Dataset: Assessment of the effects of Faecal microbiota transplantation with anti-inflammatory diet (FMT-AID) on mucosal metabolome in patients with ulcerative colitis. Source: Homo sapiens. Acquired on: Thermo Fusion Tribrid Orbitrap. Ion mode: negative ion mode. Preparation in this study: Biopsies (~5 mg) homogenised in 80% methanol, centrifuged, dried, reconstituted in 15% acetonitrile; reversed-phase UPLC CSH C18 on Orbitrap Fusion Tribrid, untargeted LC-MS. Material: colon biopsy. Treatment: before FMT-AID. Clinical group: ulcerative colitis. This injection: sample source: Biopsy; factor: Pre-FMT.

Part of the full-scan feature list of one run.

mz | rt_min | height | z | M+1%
219.124 | 7.21 | 1.0e4 | - | -
245.151 | 7.21 | 7.8e3 | - | -
458.862 | 7.21 | 7.1e3 | - | -
171.986 | 7.21 | 6.9e3 | - | -
373.209 | 7.24 | 6.3e4 | 1 | 20
216.049 | 7.24 | 2.3e4 | - | -
228.996 | 7.24 | 1.5e4 | - | -
260.096 | 7.24 | 1.3e4 | - | -
509.226 | 7.24 | 1.0e4 | - | -
458.262 | 7.24 | 7.9e3 | - | -
118.059 | 7.24 | 6.4e3 | - | -
735.380 | 7.27 | 4.6e4 | 2 | 88
166.023 | 7.27 | 4.0e4 | - | -
528.229 | 7.27 | 3.8e4 | - | -
199.059 | 7.27 | 3.6e4 | - | -
257.103 | 7.27 | 1.1e4 | - | -
495.210 | 7.30 | 4.0e4 | 1 | 26
502.252 | 7.30 | 3.0e4 | - | -
504.229 | 7.30 | 2.4e4 | - | -
193.014 | 7.30 | 2.2e4 | - | -
280.938 | 7.30 | 2.2e4 | - | -
299.114 | 7.30 | 1.2e4 | - | -
88.040 | 7.30 | 7.7e3 | - | -
746.337 | 7.33 | 3.4e4 | 1 | 41
708.285 | 7.33 | 2.7e4 | - | -
696.358 | 7.33 | 2.5e4 | - | -
786.401 | 7.33 | 2.2e4 | - | -
228.997 | 7.33 | 1.3e4 | - | -
320.953 | 7.33 | 8.7e3 | - | -
606.075 | 7.33 | 8.1e3 | - | -
202.961 | 7.33 | 7.4e3 | - | -
177.056 | 7.33 | 6.8e3 | - | -
142.087 | 7.36 | 1.3e4 | - | -
444.246 | 7.36 | 9.6e3 | - | -
153.056 | 7.36 | 9.1e3 | - | -
448.146 | 7.36 | 7.8e3 | - | -
100.926 | 7.36 | 7.4e3 | - | -
186.077 | 7.39 | 4.5e4 | - | -
837.364 | 7.39 | 3.2e4 | - | -
658.306 | 7.39 | 1.2e4 | - | -
222.950 | 7.39 | 1.0e4 | - | -
455.098 | 7.39 | 9.8e3 | - | -
528.268 | 7.39 | 9.5e3 | - | -
200.986 | 7.39 | 8.8e3 | - | -
744.391 | 7.39 | 8.3e3 | - | -
175.984 | 7.42 | 3.6e4 | - | -
203.093 | 7.42 | 2.4e4 | - | -
391.199 | 7.42 | 1.9e4 | - | -
222.059 | 7.42 | 1.9e4 | - | -
845.887 | 7.45 | 6.5e4 | 2 | 84
436.173 | 7.45 | 2.7e4 | - | -
202.995 | 7.45 | 2.6e4 | - | -
270.983 | 7.45 | 1.3e4 | - | -
349.907 | 7.45 | 1.3e4 | - | -
449.120 | 7.45 | 1.3e4 | - | -
287.973 | 7.45 | 1.1e4 | - | -
174.961 | 7.45 | 8.5e3 | - | -
323.029 | 7.45 | 6.7e3 | - | -
205.087 | 7.45 | 5.8e3 | - | -
843.495 | 7.48 | 4.0e4 | 1 | 47
172.098 | 7.48 | 3.6e4 | - | -
383.230 | 7.48 | 9.5e3 | - | -
300.193 | 7.48 | 9.3e3 | - | -
68.996 | 7.48 | 6.3e3 | - | -
725.432 | 7.51 | 1.7e4 | - | -
438.567 | 7.51 | 1.2e4 | - | -
537.184 | 7.51 | 7.4e3 | - | -
376.086 | 7.51 | 6.1e3 | - | -
108.045 | 7.51 | 5.9e3 | - | -
115.004 | 7.51 | 5.6e3 | - | -
168.981 | 7.51 | 5.4e3 | - | -
90.993 | 7.54 | 3.5e4 | - | -
812.464 | 7.54 | 2.2e4 | - | -
275.104 | 7.54 | 2.0e4 | - | -
542.284 | 7.54 | 1.3e4 | - | -
260.054 | 7.54 | 1.1e4 | - | -
458.262 | 7.54 | 1.1e4 | - | -
330.204 | 7.54 | 7.6e3 | - | -
189.113 | 7.54 | 7.4e3 | - | -
91.099 | 7.54 | 5.7e3 | - | -
340.224 | 7.57 | 7.5e4 | 1 | 20
319.096 | 7.57 | 5.4e4 | 1 | 17
91.013 | 7.57 | 4.9e4 | - | -
514.300 | 7.57 | 1.9e4 | - | -
346.115 | 7.57 | 1.8e4 | - | -
270.971 | 7.57 | 1.2e4 | - | -
558.294 | 7.57 | 1.2e4 | - | -
543.279 | 7.57 | 1.2e4 | - | -
89.034 | 7.57 | 1.1e4 | - | -
203.087 | 7.57 | 6.4e3 | - | -
95.025 | 7.57 | 6.2e3 | - | -
174.982 | 7.57 | 5.8e3 | - | -
257.103 | 7.60 | 1.3e4 | - | -
291.062 | 7.60 | 7.7e3 | - | -
121.066 | 7.60 | 7.4e3 | - | -
168.067 | 7.60 | 5.8e3 | - | -
209.046 | 7.63 | 3.4e4 | - | -
689.316 | 7.63 | 2.2e4 | 1 | 62
247.119 | 7.63 | 2.0e4 | - | -
545.273 | 7.63 | 1.5e4 | - | -
